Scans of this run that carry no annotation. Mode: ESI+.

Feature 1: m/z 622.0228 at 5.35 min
89.056 0.08
136.991 0.06
181.047 0.08
181.081 0.07
189.042 0.09
199.127 0.10
207.094 0.08
211.937 0.06
221.005 0.06
224.917 0.09
240.103 0.08
241.036 0.06
251.072 0.08
263.950 0.07
301.141 0.12
331.949 0.07
336.975 0.11
349.963 0.08
381.205 0.07
426.411 0.07
444.016 0.11
453.461 0.11
483.940 0.08
496.931 0.09
500.875 0.08
516.065 0.07
540.003 0.14
547.189 0.11
559.989 0.07
572.633 0.10
595.320 0.19
600.376 0.10
600.494 0.09
612.859 0.10
613.388 0.07
622.028 1.00

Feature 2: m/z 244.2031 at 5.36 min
144.989 0.05
157.094 0.06
163.147 0.07
172.114 0.04
172.131 0.05
176.979 0.06
182.009 0.05
183.966 0.07
184.996 0.08
185.040 0.06
185.062 0.09
196.019 0.07
196.051 0.05
203.035 0.09
208.166 0.07
214.162 0.05
216.992 0.07
221.985 0.13
223.004 0.04
226.177 0.18
227.180 0.04
229.185 0.08
244.205 1.00

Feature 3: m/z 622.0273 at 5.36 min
80.052 0.06
204.978 0.07
207.121 0.06
241.938 0.06
249.950 0.05
257.143 0.07
266.922 0.07
270.941 0.06
274.929 0.05
287.951 0.06
294.974 0.05
301.026 0.06
311.020 0.09
331.958 0.07
348.958 0.05
351.954 0.05
362.913 0.09
370.961 0.05
373.982 0.07
403.223 0.06
413.974 0.05
433.087 0.06
450.026 0.07
455.019 0.06
488.030 0.07
489.102 0.05
531.243 0.08
535.024 0.07
539.999 0.09
555.003 0.05
560.463 0.06
579.448 0.07
599.012 0.05
618.312 0.06
618.830 0.12
622.031 1.00

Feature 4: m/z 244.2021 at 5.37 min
85.064 0.09
97.094 0.10
135.017 0.11
141.999 0.07
149.132 0.06
161.971 0.09
163.109 0.07
163.145 0.10
164.984 0.12
168.031 0.09
170.957 0.08
172.110 0.07
180.175 0.11
181.155 0.05
203.080 0.09
204.004 0.07
205.017 0.09
207.025 0.10
212.015 0.10
213.086 0.08
220.021 0.12
220.966 0.08
222.007 0.07
225.186 0.09
226.179 0.55
227.184 0.30
244.205 1.00

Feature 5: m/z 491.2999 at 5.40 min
80.051 0.10
87.041 0.09
89.059 0.57
102.068 0.17
107.068 0.07
111.071 0.04
124.078 0.18
133.084 1.00
146.090 0.10
155.098 0.27
155.818 0.04
159.065 0.04
165.067 0.04
168.106 0.10
175.094 0.04
177.111 0.41
178.112 0.10
190.123 0.04
193.045 0.05
193.111 0.04
199.123 0.22
212.124 0.05
219.119 0.08
221.138 0.15
222.977 0.04
235.956 0.05
237.074 0.04
243.149 0.17
254.135 0.04
265.161 0.07
346.048 0.04
371.202 0.04
388.138 0.04
415.264 0.06
473.138 0.05
485.269 0.04

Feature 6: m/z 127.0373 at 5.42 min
84.959 0.19
104.027 0.15
127.036 1.00

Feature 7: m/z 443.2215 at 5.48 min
103.073 0.03
133.095 0.02
149.021 0.04
175.078 0.03
177.087 0.08
178.093 0.03
207.096 0.07
216.016 0.03
231.083 0.02
233.165 0.05
237.076 0.03
243.033 0.03
253.130 0.04
263.034 0.03
298.174 0.03
318.133 0.02
340.154 0.04
343.118 0.03
350.932 0.03
363.070 0.04
380.043 0.03
381.150 0.04
381.186 0.05
383.212 0.03
385.087 0.03
398.179 0.03
398.988 0.03
404.211 0.03
411.198 0.04
413.208 0.11
425.279 0.03
425.306 0.07
426.328 0.02
429.123 0.02
432.705 0.04
443.223 1.00

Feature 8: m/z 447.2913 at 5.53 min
89.059 0.10
102.064 0.09
161.114 0.07
177.086 0.23
193.057 0.12
194.053 0.09
207.090 0.10
217.024 0.07
230.094 0.07
237.076 0.75
238.079 0.07
264.948 0.07
266.941 0.07
281.101 0.09
283.154 0.21
291.166 0.11
309.136 0.09
314.014 0.07
341.088 0.07
343.736 0.09
344.043 0.07
359.078 0.19
385.092 0.34
391.161 0.13
403.110 0.08
404.949 0.08
426.743 0.12
427.149 0.07
429.124 0.22
430.116 0.12
431.128 0.07
431.964 0.07
431.991 0.08
432.954 0.10
445.274 0.38
447.293 1.00

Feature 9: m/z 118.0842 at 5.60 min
90.901 0.05
101.020 0.07
108.492 0.11
118.085 1.00

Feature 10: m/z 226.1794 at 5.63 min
86.058 0.05
93.068 0.05
97.099 0.07
98.094 0.08
100.083 0.04
121.099 0.04
124.097 0.05
127.035 0.06
145.926 0.04
153.053 0.05
163.071 0.09
163.149 0.04
165.063 0.08
169.008 0.06
169.098 0.05
191.999 0.08
198.184 0.06
209.138 0.05
226.180 1.00

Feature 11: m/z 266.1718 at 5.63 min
180.944 0.07
183.010 0.05
193.071 0.09
208.074 0.11
224.952 0.07
226.966 0.06
226.988 0.07
238.995 0.06
266.169 1.00

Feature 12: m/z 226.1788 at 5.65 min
81.069 0.04
99.989 0.07
102.993 0.07
109.096 0.04
121.098 0.10
124.991 0.10
135.118 0.05
136.086 0.05
139.079 0.10
139.149 0.10
157.990 0.05
160.987 0.12
163.130 0.09
163.156 0.10
164.156 0.08
173.126 0.13
180.191 0.09
181.059 0.04
181.153 0.05
185.095 0.05
186.959 0.03
188.919 0.07
189.037 0.09
190.997 0.06
204.006 0.09
207.973 0.06
226.177 1.00

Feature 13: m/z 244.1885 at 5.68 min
83.089 0.07
100.110 0.09
121.057 0.09
127.016 0.18
131.977 0.09
132.988 0.14
135.115 0.13
140.995 0.12
155.974 0.08
162.049 0.12
173.016 0.11
180.173 0.20
181.080 0.17
210.154 0.05
223.003 0.13
226.180 1.00
227.187 0.22

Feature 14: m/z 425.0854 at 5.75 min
115.091 0.08
133.087 0.16
149.024 0.10
150.032 0.11
177.088 0.07
192.068 0.12
193.044 0.11
196.948 0.10
204.972 0.12
207.069 0.09
217.144 0.08
223.994 0.11
237.072 0.12
239.130 0.09
252.082 0.10
259.972 0.12
260.004 0.15
266.946 0.07
273.198 0.11
279.998 0.11
281.033 0.11
286.877 0.14
299.176 0.08
313.115 0.10
325.110 0.07
341.239 0.10
345.890 0.08
377.208 0.14
389.148 0.08
392.188 0.09
414.715 0.11
415.027 0.11
416.246 0.10
422.339 0.09
423.040 0.08
425.085 1.00

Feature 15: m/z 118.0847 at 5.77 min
107.017 0.07
116.002 0.07
118.085 1.00

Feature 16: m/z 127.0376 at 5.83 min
81.028 0.09
84.960 0.19
102.959 0.07
108.043 0.06
109.029 0.07
109.058 0.06
109.099 0.08
110.060 0.08
127.037 1.00

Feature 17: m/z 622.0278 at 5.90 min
120.988 0.05
133.084 0.05
146.092 0.05
155.101 0.06
161.001 0.08
180.085 0.07
224.132 0.10
229.143 0.08
239.188 0.05
245.943 0.13
248.919 0.07
249.114 0.07
250.172 0.06
265.013 0.05
276.150 0.08
309.094 0.07
310.185 0.06
312.163 0.07
316.853 0.11
326.936 0.05
327.193 0.07
351.870 0.12
361.092 0.09
393.975 0.10
433.871 0.07
442.027 0.08
446.921 0.09
475.983 0.06
502.487 0.05
503.667 0.09
540.007 0.08
541.091 0.05
555.240 0.05
599.942 0.05
607.370 0.08
622.030 1.00

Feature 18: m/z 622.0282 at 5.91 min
86.097 0.08
124.079 0.07
133.083 0.06
155.095 0.05
168.102 0.08
208.107 0.05
210.112 0.06
253.034 0.08
265.164 0.05
287.945 0.18
289.952 0.08
301.146 0.06
311.948 0.05
330.955 0.06
344.324 0.06
373.023 0.06
379.973 0.06
391.968 0.05
392.870 0.05
401.078 0.05
411.505 0.06
445.475 0.05
467.265 0.06
487.999 0.05
519.099 0.05
540.030 0.09
562.681 0.06
569.063 0.08
589.084 0.07
589.359 0.05
590.985 0.04
592.644 0.06
610.066 0.11
619.211 0.04
620.186 0.05
622.026 1.00

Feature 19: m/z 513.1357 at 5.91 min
89.055 0.16
116.992 0.12
141.009 0.08
143.111 0.18
151.005 0.09
163.109 0.10
187.113 0.16
197.192 0.09
212.238 0.12
237.063 0.12
254.093 0.09
265.013 0.09
272.256 0.51
275.182 0.08
275.295 0.11
316.267 0.15
316.292 0.16
333.237 0.09
342.061 0.10
351.147 0.14
353.183 0.11
360.307 0.09
366.140 0.08
367.324 0.09
394.174 0.10
407.884 0.09
412.428 0.11
424.995 0.13
445.052 0.11
497.207 0.09
510.399 1.00
510.984 0.12
511.211 0.15
511.341 0.11
511.396 0.54
513.133 0.58

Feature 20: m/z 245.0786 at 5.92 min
84.958 0.07
99.077 0.08
124.074 0.04
177.017 0.09
178.082 0.09
203.980 0.05
220.948 0.07
229.010 0.06
230.123 0.10
245.077 1.00

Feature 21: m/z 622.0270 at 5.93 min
167.934 0.07
180.976 0.08
191.957 0.08
221.112 0.10
229.925 0.08
248.915 0.07
252.127 0.09
285.905 0.07
289.153 0.10
289.935 0.08
297.282 0.10
298.979 0.06
309.930 0.08
321.008 0.10
327.963 0.07
329.969 0.08
330.992 0.08
348.935 0.07
368.961 0.09
381.461 0.10
398.973 0.10
413.918 0.06
415.977 0.09
426.157 0.13
439.117 0.08
469.899 0.06
475.985 0.11
494.774 0.08
499.961 0.08
512.068 0.09
540.007 0.15
541.281 0.08
599.140 0.07
602.328 0.11
610.202 0.09
622.025 1.00

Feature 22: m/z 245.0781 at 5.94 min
126.074 0.07
138.099 0.06
139.010 0.06
147.119 0.07
171.063 0.07
204.004 0.08
205.989 0.05
213.045 0.16
215.027 0.06
215.089 0.05
220.998 0.06
243.057 0.05
245.077 1.00

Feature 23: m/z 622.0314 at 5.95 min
87.045 0.10
133.079 0.08
155.098 0.09
158.928 0.10
163.002 0.08
167.034 0.06
169.015 0.06
201.075 0.09
245.950 0.07
254.998 0.10
267.942 0.07
283.185 0.10
285.959 0.08
287.948 0.11
288.945 0.06
299.115 0.09
303.902 0.06
341.990 0.05
373.956 0.07
375.981 0.10
392.900 0.06
438.898 0.08
457.992 0.07
477.747 0.07
478.955 0.08
485.541 0.07
539.996 0.13
540.218 0.07
541.004 0.08
555.996 0.07
581.755 0.07
582.536 0.08
593.260 0.09
602.442 0.09
620.353 0.09
622.033 1.00

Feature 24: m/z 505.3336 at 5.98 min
82.944 0.04
89.057 0.04
97.992 0.05
123.997 0.03
177.117 0.04
212.126 0.05
218.096 0.06
245.079 0.04
264.051 0.03
267.070 0.03
277.087 0.04
281.044 0.05
283.172 0.03
287.960 0.04
289.829 0.07
303.029 0.05
311.105 0.04
317.149 0.04
317.960 0.03
337.406 0.04
360.311 0.04
361.142 0.03
393.032 0.04
395.100 0.05
419.202 0.05
425.173 0.05
439.726 0.03
444.265 0.03
447.734 0.04
459.301 0.05
463.984 0.04
493.867 0.05
494.477 0.03
502.177 0.04
503.312 0.24
505.335 1.00

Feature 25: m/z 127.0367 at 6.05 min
84.044 0.08
84.962 0.13
96.041 0.11
109.025 0.14
127.036 1.00

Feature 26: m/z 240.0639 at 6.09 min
83.047 0.05
84.092 0.06
116.001 0.04
136.937 0.05
140.000 0.05
143.012 0.07
148.040 0.04
148.107 0.03
150.975 0.05
151.017 0.05
169.157 0.05
173.006 0.06
178.128 0.06
183.076 0.06
186.092 0.06
196.076 0.10
196.964 0.06
198.967 0.04
204.131 0.04
205.199 0.07
209.061 0.05
212.074 0.05
223.079 0.08
225.023 0.09
227.131 0.03
240.064 1.00

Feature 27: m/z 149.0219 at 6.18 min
121.026 0.24
123.944 0.03
125.031 0.05
131.970 0.04
149.022 1.00

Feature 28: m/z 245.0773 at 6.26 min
118.084 0.11
150.066 0.08
179.807 0.09
189.977 0.09
193.990 0.05
200.122 0.13
222.023 0.09
226.185 0.10
227.132 0.09
228.125 0.12
229.178 0.07
236.080 0.08
245.077 1.00

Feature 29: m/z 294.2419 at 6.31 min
99.086 0.08
113.056 0.10
118.993 0.07
125.096 0.08
139.029 0.11
149.131 0.09
149.907 0.09
151.109 0.28
160.120 0.07
163.145 0.08
170.115 0.08
171.140 0.07
179.147 0.08
180.143 0.07
181.113 0.08
184.918 0.07
194.153 0.10
196.167 0.25
197.173 0.10
201.007 0.07
206.974 0.06
216.028 0.11
231.201 0.10
235.058 0.08
238.137 0.15
249.996 0.06
252.945 0.07
259.212 0.15
263.202 0.08
268.081 0.08
271.037 0.07
277.220 0.27
278.226 0.12
279.220 0.07
286.968 0.07
294.238 1.00

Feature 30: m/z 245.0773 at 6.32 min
99.069 0.13
120.079 0.14
123.115 0.10
151.006 0.11
151.112 0.09
169.149 0.07
175.024 0.08
179.030 0.12
185.096 0.09
186.010 0.12
198.043 0.05
200.091 0.09
221.044 0.10
227.162 0.10
245.079 1.00

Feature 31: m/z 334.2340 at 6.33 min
133.083 0.10
158.962 0.06
169.154 0.08
184.163 0.09
202.041 0.11
206.850 0.07
209.141 0.07
240.004 0.09
247.116 0.10
256.059 0.14
268.906 0.07
270.036 0.07
274.069 0.10
278.062 0.07
288.248 0.07
311.083 0.07
316.125 0.05
319.155 0.05
334.233 1.00

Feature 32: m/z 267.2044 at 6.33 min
98.989 0.08
133.080 0.14
142.122 1.00
150.985 0.10
200.953 0.15
203.085 0.07
215.044 0.07
216.051 0.10
220.995 0.08
237.031 0.10
240.023 0.14
242.973 0.11
251.198 0.11

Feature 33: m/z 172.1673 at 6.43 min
84.957 0.06
130.123 0.06
130.995 0.10
132.002 0.18
143.085 0.09
150.009 0.10
150.971 0.09
151.026 0.04
152.942 0.06
154.004 0.05
154.048 0.06
172.169 1.00

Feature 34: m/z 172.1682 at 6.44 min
109.058 0.06
113.061 0.14
130.003 0.04
132.003 0.08
132.022 0.06
144.085 0.09
149.937 0.12
150.013 0.06
154.122 0.07
155.105 0.06
159.003 0.06
172.169 1.00

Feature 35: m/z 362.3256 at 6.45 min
121.025 0.02
149.079 0.03
150.132 0.03
151.069 0.04
151.098 0.06
166.907 0.03
169.034 0.06
182.992 0.03
212.012 0.03
215.056 0.04
216.052 0.04
227.026 0.06
231.901 0.04
235.971 0.05
245.009 0.04
245.229 0.04
256.265 0.21
257.266 0.03
285.135 0.06
292.201 0.03
292.218 0.04
296.186 0.04
297.969 0.03
300.301 0.06
320.059 0.04
339.042 0.05
344.301 0.03
358.019 0.04
362.325 1.00

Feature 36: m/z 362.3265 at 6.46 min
83.082 0.03
155.141 0.03
160.919 0.02
233.034 0.02
239.091 0.02
254.313 0.02
256.258 0.22
257.268 0.03
295.122 0.04
296.990 0.03
297.072 0.02
300.288 0.06
301.924 0.03
304.125 0.03
305.170 0.03
309.100 0.04
312.916 0.02
312.950 0.03
314.136 0.02
320.867 0.03
323.118 0.05
345.148 0.03
348.024 0.02
362.325 1.00

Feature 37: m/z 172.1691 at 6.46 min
104.008 0.05
109.099 0.08
115.959 0.08
125.087 0.07
132.004 0.12
132.882 0.06
143.998 0.06
147.968 0.09
148.975 0.07
149.940 0.07
150.020 0.14
154.082 0.05
155.088 0.07
156.102 0.07
172.169 1.00

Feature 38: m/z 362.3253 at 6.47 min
109.031 0.07
123.115 0.06
125.050 0.04
137.023 0.09
139.045 0.10
149.092 0.05
169.160 0.04
198.129 0.05
204.056 0.05
211.102 0.06
251.076 0.04
256.258 0.12
257.272 0.08
275.051 0.07
281.169 0.05
290.210 0.04
292.225 0.05
300.294 0.08
301.137 0.06
301.282 0.05
302.981 0.04
311.975 0.05
316.009 0.06
342.100 0.09
345.089 0.05
359.722 0.06
362.326 1.00

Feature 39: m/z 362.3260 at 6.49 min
146.125 0.24
206.115 0.07
225.056 0.07
244.010 0.11
256.264 0.16
262.069 0.08
271.132 0.05
277.014 0.08
293.184 0.05
300.229 0.05
300.286 0.10
301.223 0.07
304.197 0.05
304.863 0.05
319.023 0.08
327.171 0.07
329.156 0.04
332.797 0.06
339.012 0.11
344.315 0.07
345.161 0.06
355.095 0.05
360.078 0.08
360.247 0.12
362.330 1.00

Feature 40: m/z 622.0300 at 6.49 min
136.975 0.06
185.116 0.09
249.957 0.08
251.017 0.08
277.166 0.07
290.926 0.09
300.282 0.10
311.009 0.07
315.104 0.09
327.099 0.08
332.989 0.08
345.105 0.07
348.996 0.08
367.969 0.07
394.786 0.07
401.041 0.07
416.104 0.06
417.950 0.08
423.153 0.07
430.023 0.07
432.361 0.09
486.970 0.08
507.075 0.08
540.009 0.06
541.010 0.07
567.318 0.09
567.837 0.07
577.240 0.06
585.040 0.06
604.155 0.06
604.341 0.08
604.651 0.08
618.041 0.09
618.987 0.07
620.429 0.07
622.029 1.00

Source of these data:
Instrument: maXis
Run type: blank
Method: maXis
Title: Standards and Controls Relating to Belizean Sediment Metabolome Analysis
